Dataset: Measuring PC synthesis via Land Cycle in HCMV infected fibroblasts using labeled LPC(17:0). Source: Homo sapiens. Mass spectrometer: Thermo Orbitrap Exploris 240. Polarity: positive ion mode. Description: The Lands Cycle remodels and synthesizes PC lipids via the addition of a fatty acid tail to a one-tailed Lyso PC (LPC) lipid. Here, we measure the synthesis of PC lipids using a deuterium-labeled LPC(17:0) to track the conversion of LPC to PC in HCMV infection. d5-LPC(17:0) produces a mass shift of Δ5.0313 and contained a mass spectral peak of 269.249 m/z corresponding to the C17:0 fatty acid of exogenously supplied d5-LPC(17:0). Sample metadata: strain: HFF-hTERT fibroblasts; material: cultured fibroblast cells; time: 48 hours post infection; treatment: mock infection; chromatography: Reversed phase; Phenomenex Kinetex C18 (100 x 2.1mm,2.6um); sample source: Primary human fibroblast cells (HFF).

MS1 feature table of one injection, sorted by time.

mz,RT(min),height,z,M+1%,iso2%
361.0802,1.93,2.4e5,1,21,-
489.2247,1.93,1.0e5,-,-,-
716.4701,1.93,9.4e4,-,-,-
311.1852,1.93,8.5e4,-,-,-
484.2695,1.93,8.2e4,-,-,-
406.2800,1.93,7.7e4,-,-,-
206.1307,1.93,6.2e4,-,-,-
1068.2161,1.93,5.8e4,-,-,-
221.1172,1.94,7.2e4,-,-,-
277.1797,1.94,7.1e4,-,-,-
1066.2194,1.94,6.3e4,-,-,-
421.0470,1.94,5.5e4,-,-,-
818.3594,1.95,1.5e5,-,-,-
473.1442,1.95,1.0e5,-,-,-
718.4672,1.95,9.2e4,-,-,-
544.5909,1.95,5.6e4,-,-,-
658.5110,1.96,1.2e5,-,-,-
329.0052,1.96,1.0e5,-,-,-
660.5082,1.96,8.9e4,-,-,-
317.1727,1.96,7.0e4,-,-,-
714.4732,1.96,4.8e4,-,-,-
542.5940,1.97,8.6e4,-,-,-
383.1019,1.97,8.1e4,-,-,-
426.6767,1.97,7.8e4,-,-,-
461.2108,1.97,7.8e4,-,-,-
484.3561,1.97,7.0e4,-,-,-
602.5496,1.97,6.8e4,-,-,-
598.5557,1.97,6.3e4,-,-,-
323.1853,1.98,2.3e5,1,24,-
435.2143,1.98,9.2e4,-,-,-
600.5527,1.98,8.8e4,-,-,-
484.6352,1.98,7.9e4,-,-,-
368.7182,1.98,7.4e4,-,-,-
720.4642,1.98,5.8e4,-,-,-
656.5144,1.98,5.5e4,-,-,-
281.1020,1.98,4.9e4,-,-,-
341.1959,1.99,6.0e5,1,24,-
414.2851,1.99,4.8e5,1,27,-
285.1333,1.99,3.3e5,-,-,-
397.2586,1.99,2.5e5,1,29,-
484.2885,1.99,9.9e4,1,30,-
498.3788,1.99,8.5e4,-,-,-
369.1521,1.99,6.3e4,-,-,-
277.1432,1.99,5.9e4,-,-,-
445.2366,2.00,3.3e5,1,30,-
502.3853,2.00,1.6e5,1,22,-
444.2404,2.00,1.3e5,-,-,-
214.2529,2.00,1.1e5,-,-,-
327.0081,2.00,9.3e4,-,-,-
819.3632,2.00,8.4e4,-,-,-
308.7625,2.00,7.1e4,-,-,-
482.6383,2.00,6.3e4,-,-,-
453.3687,2.00,6.3e4,-,-,-
544.4055,2.00,5.5e4,-,-,-
478.3164,2.00,5.2e4,-,-,-
654.4912,2.00,5.2e4,-,-,-
439.2851,2.01,1.8e5,-,-,-
435.1993,2.01,7.1e4,-,-,-
424.6798,2.01,6.9e4,-,-,-
489.2437,2.01,6.9e4,-,-,-
430.2434,2.01,5.7e4,-,-,-
311.1299,2.01,5.6e4,-,-,-
310.7595,2.01,5.5e4,-,-,-
542.3982,2.01,4.8e4,-,-,-
304.2999,2.02,1.3e5,1,30,-
540.5970,2.02,5.8e4,-,-,-
474.0942,2.02,5.0e4,-,-,-
366.7211,2.03,7.5e4,-,-,-
236.1726,2.03,5.1e4,-,-,-
385.0918,2.09,4.7e5,-,-,-
375.0958,2.09,2.4e5,-,-,-
541.3945,2.09,1.8e5,-,-,-
237.1849,2.09,6.4e4,-,-,-
389.1119,2.09,6.2e4,-,-,-
423.2142,2.09,6.0e4,-,-,-
343.2955,2.10,9.1e4,-,-,-
602.4474,2.10,6.3e4,-,-,-
414.2204,2.10,5.6e4,-,-,-
349.0613,2.11,7.4e4,-,-,-
402.1185,2.12,3.6e5,-,-,-
418.1967,2.12,5.0e4,-,-,-
413.2171,2.16,2.0e5,-,-,-
386.0953,2.16,1.1e5,-,-,-
208.2060,2.16,8.9e4,-,-,-
617.4666,2.17,4.1e5,-,-,-
210.1933,2.17,1.5e5,-,-,-
322.8031,2.17,5.6e4,-,-,-
223.0637,2.20,7.9e4,-,-,-
403.1218,2.20,7.1e4,-,-,-
660.4895,2.20,6.6e4,-,-,-
618.4692,2.22,1.3e5,-,-,-
278.8932,2.22,8.0e4,-,-,-
530.1571,2.22,6.4e4,-,-,-
408.8512,2.22,5.1e4,-,-,-
265.1564,2.22,4.8e4,-,-,-
638.1870,2.23,2.0e5,1,33,-
250.1857,2.23,1.8e5,-,-,-
340.8637,2.24,8.4e4,-,-,-
643.1425,2.28,1.1e5,-,-,-
408.0772,2.28,6.8e4,-,-,-
718.5316,2.28,5.0e4,-,-,-
597.1694,2.30,5.6e4,-,-,-
599.4364,2.30,5.4e4,-,-,-
204.8888,2.30,5.1e4,-,-,-
234.1619,2.31,9.2e4,-,-,-
621.1600,2.31,7.0e4,-,-,-
657.0748,2.32,1.1e5,-,-,-
285.0944,2.32,6.2e4,-,-,-
329.2299,2.32,5.4e4,-,-,-
272.8762,2.33,8.0e4,-,-,-
232.9282,2.33,6.0e4,-,-,-
615.0900,2.33,5.2e4,-,-,-
407.0737,2.34,2.8e5,-,-,-
452.0701,2.34,1.5e5,1,43,-
601.1220,2.34,6.8e4,-,-,-
308.2512,2.35,1.1e5,-,-,-
661.0866,2.35,6.0e4,-,-,-
252.1231,2.35,5.8e4,-,-,-
322.1802,2.35,5.3e4,-,-,-
450.0731,2.37,2.4e5,-,-,-
282.9050,2.37,9.3e4,-,-,-
307.2479,2.38,5.5e5,-,-,-
675.5086,2.38,3.3e5,-,-,-
367.2380,2.38,3.0e5,-,-,-
350.8925,2.40,7.3e4,-,-,-
272.1070,2.40,5.4e4,-,-,-
556.2752,2.43,1.3e5,-,-,-
214.9176,2.43,1.0e5,-,-,-
676.5113,2.43,8.7e4,1,23,-
368.2415,2.43,7.8e4,-,-,-
451.0766,2.43,5.5e4,-,-,-
274.0944,2.48,1.4e5,1,12,-
265.1799,2.50,7.3e4,-,-,-
395.2066,2.53,7.7e4,1,29,-
732.5471,2.56,5.0e5,-,-,-
516.2435,2.56,8.9e4,-,-,-
327.0782,2.56,5.2e4,-,-,-
211.1692,2.57,5.2e4,-,-,-
484.2544,2.61,3.9e5,-,-,-
733.5504,2.61,1.9e5,-,-,-
242.2842,2.61,8.3e4,-,-,-
831.2331,2.61,5.3e4,-,-,-
830.2295,2.64,1.3e5,-,-,-
581.1395,2.64,1.1e5,-,-,-
485.2578,2.64,1.0e5,-,-,-
734.5533,2.64,5.1e4,-,-,-
332.3312,2.83,1.8e5,-,-,-
390.1702,2.83,6.4e4,-,-,-
790.5890,2.84,1.8e5,1,45,-
237.1849,2.92,9.3e4,-,-,-
200.2009,2.95,2.1e5,-,-,-
345.1850,3.03,2.2e5,1,25,-
315.1956,3.04,5.7e4,-,-,-
333.3347,3.04,5.0e4,-,-,-
752.5160,3.05,1.2e5,-,-,-
796.5422,3.06,8.2e4,1,46,-
383.2042,3.12,6.0e5,1,24,-
708.4897,3.12,1.4e5,1,50,12
267.1719,3.13,6.2e4,-,-,-
282.2791,3.13,6.2e4,-,-,-
357.1472,3.16,9.5e4,-,-,-
513.8428,3.16,7.5e4,-,-,-
462.3426,3.21,1.7e5,-,-,-
664.4633,3.21,1.7e5,-,-,-
301.1411,3.21,7.6e4,-,-,-
414.2638,3.21,6.3e4,-,-,-
399.2508,3.22,4.6e5,-,-,-
259.1540,3.22,2.2e5,-,-,-
620.4371,3.22,1.8e5,1,36,12
576.4108,3.27,2.0e5,1,34,8
371.1628,3.30,1.1e5,-,-,-
532.3845,3.37,1.4e5,1,38,-
488.3583,3.37,9.4e4,1,25,-
400.2544,3.37,8.8e4,-,-,-
468.3085,3.37,8.8e4,-,-,-
848.6309,3.37,8.4e4,-,-,-
665.4668,3.37,6.8e4,-,-,-
417.3364,3.37,5.8e4,-,-,-
753.5193,3.37,5.3e4,-,-,-
444.3321,3.46,6.5e4,1,20,-
400.3059,3.47,6.8e4,1,30,-
356.2796,3.51,7.3e4,-,-,-
787.2066,3.55,1.0e5,-,-,-
791.1586,3.59,1.2e5,-,-,-
786.2032,3.61,2.5e5,-,-,-
494.3242,4.02,2.1e5,-,-,-
495.3278,4.07,6.1e4,-,-,-
425.2147,4.10,1.7e5,-,-,-
403.2328,4.12,2.0e5,1,25,-
504.3532,4.13,6.0e4,1,35,-
329.1595,4.16,7.2e4,-,-,-
302.3054,4.17,1.3e5,-,-,-
978.2450,4.20,1.6e5,1,62,-
545.3433,4.21,5.1e4,-,-,-
385.1785,4.22,1.5e5,1,23,-
279.2319,4.22,5.8e4,1,30,-
984.2040,4.22,5.7e4,-,-,-
527.2962,4.23,1.4e5,1,15,-
570.2567,4.23,8.4e4,-,-,-
502.2929,4.24,5.9e5,-,-,-
544.3398,4.24,1.7e5,-,-,-
546.2568,4.25,1.4e5,-,-,-
385.2738,4.25,1.2e5,1,33,-
983.2001,4.25,8.4e4,-,-,-
372.3473,4.26,8.8e4,1,29,-
524.2748,4.27,2.7e5,1,33,-
402.3579,4.27,7.6e4,-,-,-
363.1966,4.27,5.1e4,-,-,-
526.2930,4.28,4.0e5,-,-,-
548.2749,4.30,1.6e5,1,37,-
490.2930,4.31,1.1e5,1,36,-
361.2738,4.33,1.8e5,1,28,-
705.4377,4.33,4.8e4,-,-,-
1170.2869,4.34,1.1e5,1,79,28
555.2912,4.34,5.3e4,-,-,-
568.3398,4.34,4.9e4,-,-,-
508.3398,4.35,4.3e5,1,28,-
503.2963,4.35,1.7e5,-,-,-
311.1794,4.35,1.7e5,-,-,-
360.3625,4.35,1.6e5,1,27,-
466.2928,4.35,1.3e5,-,-,-
513.3711,4.35,1.3e5,1,34,-
520.3401,4.35,1.1e5,-,-,-
644.4944,4.35,9.4e4,-,-,-
296.2948,4.35,8.4e4,-,-,-
732.5473,4.35,7.2e4,-,-,-
683.4242,4.35,6.9e4,-,-,-
372.1594,4.35,6.8e4,1,33,-
349.2737,4.35,5.0e4,-,-,-
661.4107,4.37,9.4e4,1,32,-
512.2754,4.37,6.0e4,1,34,-
325.2737,4.37,5.9e4,-,-,-
488.2747,4.40,7.3e4,1,30,-
661.9131,4.40,7.3e4,-,-,-
273.0910,4.41,2.1e5,-,-,-
556.4419,4.41,1.2e5,-,-,-
688.5208,4.41,7.3e4,1,56,-
576.2697,4.41,5.6e4,-,-,-
428.3734,4.41,5.5e4,-,-,-
400.3422,4.41,5.1e4,-,-,-
538.1632,4.42,5.0e4,-,-,-
228.2322,4.44,2.9e5,1,18,-
554.2880,4.44,2.1e5,-,-,-
572.3348,4.44,1.2e5,1,44,-
639.3980,4.44,1.0e5,2,69,-
416.2948,4.44,8.9e4,-,-,-
702.5365,4.44,7.2e4,-,-,-
274.0943,4.44,7.1e4,-,-,-
570.3555,4.44,5.7e4,1,54,-
569.3085,4.44,5.4e4,1,38,-
399.3580,4.44,5.3e4,-,-,-
530.2877,4.45,3.0e5,1,30,-
600.4680,4.45,9.8e4,-,-,-
617.3848,4.45,9.5e4,2,92,-
596.3348,4.45,6.0e4,-,-,-
746.5628,4.45,5.2e4,-,-,-
494.2877,4.45,4.8e4,-,-,-
528.3088,4.46,2.6e5,-,-,-
552.2696,4.46,1.4e5,1,31,-
387.2895,4.46,8.5e4,1,34,-
312.1829,4.46,5.8e4,-,-,-
550.2906,4.47,1.2e5,1,33,-
468.3894,4.47,7.6e4,-,-,-
658.5103,4.47,7.2e4,-,-,-
389.2688,4.47,6.0e4,1,30,-
512.4157,4.48,1.1e5,-,-,-
573.8602,4.48,7.3e4,-,-,-
518.2877,4.48,6.1e4,-,-,-
595.3712,4.49,9.3e4,2,73,-
454.2929,4.49,9.2e4,1,24,-
572.2724,4.49,6.9e4,1,41,-
549.4157,4.49,5.9e4,-,-,-
570.4575,4.50,1.1e5,-,-,-
896.4642,4.50,1.1e5,1,41,-
574.2518,4.50,7.4e4,-,-,-
551.3451,4.50,5.6e4,2,92,-
529.3121,4.51,9.2e4,-,-,-
337.1563,4.51,6.1e4,-,-,-
573.3582,4.52,8.6e4,1,40,-
580.3608,4.53,9.1e4,-,-,-
616.4630,4.55,7.0e4,-,-,-
529.3318,4.55,5.6e4,-,-,-
346.3316,4.55,4.9e4,-,-,-
505.3119,4.57,1.1e5,-,-,-
498.3459,4.57,1.0e5,-,-,-
614.4837,4.57,8.1e4,-,-,-
578.4366,4.58,8.5e4,2,50,-
424.3633,4.58,7.9e4,1,42,61
363.3105,4.58,7.7e4,-,-,-
525.3380,4.58,5.9e4,-,-,-
996.6044,4.58,5.3e4,-,-,-
286.3105,4.58,4.8e4,-,-,-
285.2424,4.59,1.5e5,-,-,-
609.3961,4.59,9.1e4,-,-,-
365.1935,4.59,8.0e4,-,-,-
546.3555,4.60,1.8e5,-,-,-
336.3261,4.60,1.1e5,-,-,-
402.3942,4.60,8.3e4,-,-,-
501.3710,4.60,7.9e4,-,-,-
649.4272,4.61,1.4e5,-,-,-
319.2843,4.61,1.1e5,-,-,-
343.2116,4.61,1.1e5,-,-,-
444.3320,4.61,7.1e4,1,34,-
608.3923,4.62,2.7e5,-,-,-
524.3611,4.62,1.3e5,-,-,-
556.3034,4.62,1.1e5,1,31,-
439.3823,4.62,7.3e4,-,-,-
443.4207,4.62,6.8e4,-,-,-
340.2928,4.62,6.8e4,-,-,-
598.3504,4.62,4.8e4,-,-,-
524.3348,4.63,1.4e5,-,-,-
482.4052,4.63,1.4e5,-,-,-
526.4313,4.63,1.3e5,-,-,-
251.0468,4.63,9.4e4,-,-,-
380.3370,4.63,6.8e4,-,-,-
531.2718,4.63,5.6e4,-,-,-
480.3085,4.64,5.6e5,-,-,-
648.4235,4.64,3.2e5,-,-,-
504.3086,4.64,3.1e5,-,-,-
241.0681,4.64,2.9e5,1,20,-
358.3680,4.64,2.4e5,-,-,-
325.2350,4.64,1.9e5,1,23,-
622.4082,4.64,1.9e5,1,39,-
594.3766,4.64,1.4e5,-,-,-
363.2895,4.64,1.2e5,1,28,-
547.3584,4.64,8.1e4,-,-,-
606.3765,4.64,7.9e4,-,-,-
952.5787,4.64,5.2e4,1,56,-
321.2402,4.64,4.9e4,-,-,-
527.3867,4.65,2.1e5,-,-,-
621.3957,4.65,6.7e4,-,-,-
440.3584,4.65,5.1e4,-,-,-
438.3790,4.67,3.1e5,-,-,-
481.3119,4.67,1.6e5,1,21,-
359.3714,4.67,5.6e4,-,-,-
213.0368,4.68,8.6e4,-,-,-
528.3901,4.68,7.8e4,-,-,-
339.2894,4.69,2.4e5,-,-,-
242.2478,4.69,6.3e4,-,-,-
601.3349,4.70,1.2e5,1,43,-
483.4086,4.70,5.2e4,-,-,-
583.3242,4.71,2.8e5,1,37,-
530.2858,4.71,1.1e5,-,-,-
341.3050,4.71,9.6e4,1,27,-
607.4576,4.71,8.2e4,2,53,-
312.3625,4.71,8.1e4,-,-,-
352.3210,4.71,5.8e4,-,-,-
303.2319,4.72,2.6e5,1,30,-
377.3262,4.72,1.4e5,-,-,-
275.2580,4.72,7.6e4,-,-,-
574.3500,4.72,6.2e4,1,35,-
414.3578,4.72,6.0e4,-,-,-
531.3273,4.72,5.6e4,-,-,-
574.3161,4.72,5.1e4,-,-,-
623.3168,4.73,2.1e5,1,35,-
645.2986,4.73,7.9e4,1,56,-
635.4114,4.74,7.9e4,-,-,-
552.3057,4.76,7.1e4,1,46,-
285.2213,4.76,5.1e4,-,-,-
533.3067,4.76,5.0e4,-,-,-
518.3238,4.78,2.2e5,1,36,-
394.3530,4.78,1.9e5,-,-,-
620.3920,4.78,1.7e5,-,-,-
530.3239,4.78,1.5e5,-,-,-
400.3786,4.79,3.5e5,-,-,-
430.3891,4.79,3.0e5,1,36,-
636.4237,4.79,2.6e5,-,-,-
550.3504,4.79,2.5e5,1,31,-
634.4078,4.79,1.8e5,-,-,-
508.3033,4.79,1.6e5,1,34,-
652.4187,4.79,1.0e5,-,-,-
237.2213,4.79,7.5e4,-,-,-
325.1587,4.79,5.6e4,-,-,-
314.3418,4.79,5.6e4,-,-,-
532.3034,4.80,1.1e5,-,-,-
367.2842,4.80,1.1e5,1,33,-
552.2673,4.80,6.9e4,-,-,-
667.4371,4.80,6.7e4,-,-,-
617.3842,4.80,6.3e4,-,-,-
638.4387,4.80,6.1e4,-,-,-
636.4785,4.81,8.8e4,2,63,-
350.3265,4.81,6.2e4,-,-,-
637.4271,4.82,1.1e5,-,-,-
377.3051,4.82,8.6e4,-,-,-
355.2826,4.83,1.6e5,1,33,-
540.3061,4.83,1.1e5,1,35,-
269.2475,4.83,8.0e4,-,-,-
662.4393,4.84,4.2e5,1,38,-
666.4343,4.84,2.0e5,-,-,-
401.3820,4.84,9.7e4,-,-,-
548.3712,4.84,8.3e4,1,44,-
638.4027,4.84,7.1e4,-,-,-
613.4236,4.85,9.1e4,-,-,-
350.2778,4.85,9.1e4,-,-,-
328.2959,4.85,7.8e4,-,-,-
473.3398,4.85,7.3e4,-,-,-
586.4523,4.85,6.7e4,-,-,-
661.4918,4.85,6.6e4,-,-,-
506.3241,4.85,6.5e4,-,-,-
351.2505,4.85,5.0e4,-,-,-
